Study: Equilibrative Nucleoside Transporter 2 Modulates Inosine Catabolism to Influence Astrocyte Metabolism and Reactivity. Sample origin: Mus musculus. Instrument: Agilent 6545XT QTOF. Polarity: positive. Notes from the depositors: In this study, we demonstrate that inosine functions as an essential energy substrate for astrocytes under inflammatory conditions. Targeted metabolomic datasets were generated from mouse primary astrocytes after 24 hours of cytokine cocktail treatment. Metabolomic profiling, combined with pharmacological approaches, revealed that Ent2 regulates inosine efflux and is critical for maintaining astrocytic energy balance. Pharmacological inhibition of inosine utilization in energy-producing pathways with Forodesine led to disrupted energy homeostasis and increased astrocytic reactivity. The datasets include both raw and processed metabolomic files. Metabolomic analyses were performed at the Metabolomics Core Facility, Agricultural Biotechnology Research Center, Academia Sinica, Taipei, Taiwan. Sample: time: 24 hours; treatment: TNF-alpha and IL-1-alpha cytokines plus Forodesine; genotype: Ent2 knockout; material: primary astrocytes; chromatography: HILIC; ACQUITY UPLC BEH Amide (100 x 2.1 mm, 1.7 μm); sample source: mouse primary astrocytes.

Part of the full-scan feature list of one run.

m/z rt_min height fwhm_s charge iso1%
115.056 1.29 2.1e3 2 - -
277.104 1.29 2.0e3 2 - -
321.131 1.29 2.0e3 2 - -
365.156 1.29 1.9e3 2 - -
213.032 1.29 1.8e3 2 - -
409.183 1.29 1.7e3 2 - -
297.101 1.29 1.7e3 2 - -
428.248 1.29 1.6e3 2 - -
465.284 1.29 1.6e3 2 - -
824.482 1.29 1.6e3 2 - -
298.097 1.30 1.8e5 2 1 8
119.039 1.30 1.0e5 2 1 2
77.017 1.30 6.9e4 2 1 1
125.071 1.30 6.3e4 2 1 4
102.012 1.30 3.3e4 2 - -
136.062 1.30 3.2e4 2 1 5
157.097 1.30 2.1e4 2 1 7
173.078 1.30 1.6e4 2 1 5
60.056 1.30 6.6e3 2 - -
151.096 1.30 5.8e3 3 - -
108.044 1.30 4.5e3 2 - -
82.065 1.30 3.6e3 3 - -
84.986 1.30 3.5e3 2 - -
117.023 1.31 4.8e4 2 1 2
75.001 1.31 3.2e3 2 - -
130.159 1.32 4.4e3 3 1 10
111.055 1.32 3.6e3 5 - -
229.010 1.33 1.8e4 2 1 6
103.955 1.34 1.8e3 7 - -
628.381 1.37 7.9e3 4 2 55
606.368 1.37 7.6e3 4 2 57
584.355 1.37 7.5e3 4 2 59
650.394 1.37 7.0e3 4 2 59
672.407 1.37 5.8e3 4 2 67
562.342 1.37 5.7e3 4 2 50
540.329 1.37 4.4e3 4 2 54
694.420 1.37 4.4e3 4 2 71
518.316 1.37 3.6e3 4 2 37
738.446 1.37 2.1e3 5 2 70
496.303 1.37 1.8e3 4 2 45
